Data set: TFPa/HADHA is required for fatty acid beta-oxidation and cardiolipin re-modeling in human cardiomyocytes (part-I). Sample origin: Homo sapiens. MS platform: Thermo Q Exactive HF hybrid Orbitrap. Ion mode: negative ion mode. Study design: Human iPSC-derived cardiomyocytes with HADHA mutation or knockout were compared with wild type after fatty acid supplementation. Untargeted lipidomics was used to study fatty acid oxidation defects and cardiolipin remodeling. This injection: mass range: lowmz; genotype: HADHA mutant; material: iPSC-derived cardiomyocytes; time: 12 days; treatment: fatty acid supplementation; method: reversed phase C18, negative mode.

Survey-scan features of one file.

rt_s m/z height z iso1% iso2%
664 259.1189 1.6e5 - - -
664 208.3509 1.6e5 - - -
664 128.0342 1.5e5 - - -
665 141.0522 6.0e5 - - -
665 358.9951 3.7e5 - - -
665 284.9906 2.7e5 - - -
665 157.0109 2.0e5 - - -
665 437.2393 1.7e5 - - -
665 391.1977 1.6e5 - - -
665 395.1922 1.5e5 - - -
665 393.2953 1.1e6 - - -
665 262.9763 6.9e5 - - -
665 577.4153 4.6e5 1 34 -
665 921.7701 4.4e5 1 52 37
665 619.4625 4.1e5 - - -
665 339.2330 2.8e5 - - -
665 255.0727 2.7e5 - - -
665 351.2521 2.6e5 - - -
665 330.9637 2.6e5 - - -
665 391.3188 2.6e5 - - -
665 391.2589 2.4e5 - - -
665 323.2206 2.4e5 - - -
665 231.0525 2.3e5 - - -
665 365.2676 2.3e5 - - -
665 379.1976 2.2e5 - - -
665 337.2364 2.2e5 - - -
665 341.1279 2.2e5 - - -
665 185.0813 1.9e5 - - -
665 185.0463 1.8e5 - - -
665 199.1699 1.8e5 - - -
665 363.2026 1.8e5 - - -
665 391.1464 1.8e5 - - -
665 947.7854 1.8e5 1 78 55
665 333.1557 1.7e5 - - -
665 305.1608 1.7e5 - - -
665 453.2347 1.7e5 - - -
665 360.1485 1.7e5 - - -
665 345.1558 1.6e5 - - -
665 931.7995 1.6e5 1 87 -
665 895.7552 1.6e5 - - -
665 129.0546 1.5e5 - - -
665 375.2026 1.5e5 - - -
665 172.9571 1.5e5 - - -
665 352.2131 1.5e5 - - -
665 407.1919 1.5e5 - - -
665 469.2658 1.5e5 - - -
665 373.1869 1.4e5 - - -
665 511.2758 1.4e5 - - -
665 256.9594 1.4e5 - - -
665 706.5579 1.4e5 - - -
665 329.1606 1.3e5 - - -
665 248.9605 1.9e5 - - -
665 240.1059 1.5e5 - - -
665 347.1711 1.4e5 - - -
666 212.0170 8.1e5 - - -
666 294.1795 2.1e5 - - -
666 140.9852 1.7e5 - - -
666 407.2833 1.4e5 - - -
667 212.0558 2.3e5 - - -
667 114.9351 2.2e5 - - -
667 212.0968 1.6e5 - - -
667 172.9934 1.5e5 - - -
667 211.2275 2.0e5 - - -
668 212.9269 2.2e5 - - -
668 241.1080 2.0e5 - - -
668 383.1748 3.1e5 - - -
668 405.3041 3.0e5 - - -
668 122.0348 1.9e5 - - -
668 199.1699 1.7e5 - - -
668 493.3594 1.6e5 - - -
669 115.9195 1.4e6 - - -
669 236.9713 4.3e5 - - -
669 142.0400 2.0e5 - - -
669 389.2914 1.8e5 - - -
669 140.9851 1.6e5 - - -
669 299.0064 1.8e5 - - -
669 269.2126 1.7e5 - - -
669 178.0614 1.5e5 - - -
670 204.9400 1.4e5 - - -
671 102.9307 2.3e5 - - -
671 820.6438 1.9e5 1 57 -
671 508.3769 1.6e5 - - -
671 391.4286 1.4e5 - - -
671 316.9847 1.3e5 - - -
671 102.9556 2.3e5 - - -
672 157.9698 2.2e5 - - -
672 212.9265 2.2e5 - - -
672 128.0342 1.5e5 - - -
673 974.8055 1.3e5 1 81 -
674 211.2275 1.8e5 - - -
674 212.0198 7.9e5 1 7 -
674 820.6435 2.0e5 - - -
674 1002.8142 1.5e5 - - -
675 215.8994 1.5e5 - - -
675 303.2331 1.4e5 - - -
676 212.1285 6.3e5 - - -
676 198.0588 1.6e5 - - -
677 212.0558 2.6e5 - - -
677 101.9325 8.9e5 - - -
678 216.9336 1.7e5 - - -
678 220.0198 1.7e5 - - -
678 185.9106 1.6e5 - - -
678 157.9698 1.4e5 - - -
678 159.9747 1.5e6 - - -
678 156.9801 5.9e5 - - -
678 116.9713 4.7e5 - - -
678 143.9904 3.9e5 - - -
678 116.9197 3.2e5 - - -
678 340.9403 1.3e5 - - -
678 212.9263 1.8e5 - - -
678 211.2286 1.4e5 - - -
679 212.0591 3.9e5 - - -
680 160.9729 3.7e5 - - -
680 112.9844 1.4e6 - - -
680 134.0461 2.5e5 - - -
681 102.9308 3.4e5 - - -
681 158.9382 2.2e5 - - -
681 493.3596 2.0e5 - - -
681 1001.8084 1.6e5 - - -
681 705.5537 1.4e5 - - -
682 141.0522 3.5e5 - - -
682 208.3534 1.4e5 - - -
683 370.2441 1.9e5 - - -
683 215.8962 1.5e5 - - -
684 118.0035 1.6e5 - - -
684 212.0173 7.8e5 - - -
684 212.1340 5.8e5 1 17 -
684 132.0192 3.1e5 - - -
684 212.0209 5.7e5 - - -
686 212.0557 2.0e5 - - -
686 212.0967 1.5e5 - - -
688 112.9844 1.5e6 - - -
688 139.0060 6.7e5 - - -
688 243.9530 7.9e5 - - -
688 144.0268 2.2e5 - - -
688 777.5938 2.0e5 - - -
688 389.2913 1.8e5 - - -
688 473.2825 1.4e5 - - -
689 819.6411 3.6e5 1 50 -
689 465.3258 2.5e5 - - -
689 620.4643 1.9e5 - - -
689 391.3188 1.9e5 - - -
689 605.4465 1.5e5 - - -
689 391.4297 1.4e5 - - -
689 445.3542 1.4e5 - - -
689 892.6818 1.4e5 - - -
690 157.9698 1.9e5 - - -
690 185.9106 1.9e5 - - -
690 160.9786 1.4e5 - - -
690 212.1342 5.5e5 - - -
690 114.9350 1.4e5 - - -
691 134.0461 2.4e5 - - -
692 114.9350 1.8e5 - - -
692 119.9458 6.6e5 - - -
692 141.0525 4.6e5 - - -
692 102.9556 3.1e5 - - -
693 317.1607 2.4e5 - - -
693 212.0558 2.2e5 - - -
693 128.0342 1.5e5 - - -
693 255.0727 3.4e5 - - -
693 211.2278 1.9e5 - - -
693 243.1237 1.8e5 - - -
693 587.5087 1.5e5 - - -
693 212.0968 1.4e5 - - -
694 359.1537 3.7e5 - - -
694 323.2205 3.0e5 - - -
694 270.9750 2.3e5 - - -
694 373.0108 2.0e5 - - -
694 391.1467 1.6e5 - - -
694 373.1868 1.5e5 - - -
694 269.0884 8.6e5 - - -
694 344.9791 4.5e5 - - -
694 232.0449 1.9e5 - - -
694 412.9670 1.6e5 - - -
694 334.9506 1.5e5 - - -
695 212.0177 8.1e5 - - -
695 113.0596 3.1e5 - - -
695 256.0831 1.9e5 - - -
695 291.0439 1.6e5 - - -
695 217.1076 1.4e5 - - -
695 212.0591 3.7e5 - - -
695 241.1079 2.8e5 - - -
695 130.0399 2.8e5 - - -
695 197.0481 1.9e5 - - -
695 302.9690 1.5e5 - - -
695 157.0109 1.4e5 - - -
696 316.1042 5.6e5 1 20 -
696 209.0666 1.8e5 - - -
696 305.1607 1.7e5 - - -
696 172.9571 1.7e5 - - -
696 198.0588 1.7e5 - - -
696 316.9844 1.6e5 - - -
696 405.2132 1.3e5 - - -
696 155.0704 4.9e5 - - -
696 155.0008 3.0e5 - - -
696 383.1747 2.9e5 - - -
696 277.0282 2.4e5 - - -
696 156.9899 1.9e5 - - -
696 185.0814 1.9e5 - - -
696 347.1711 1.7e5 - - -
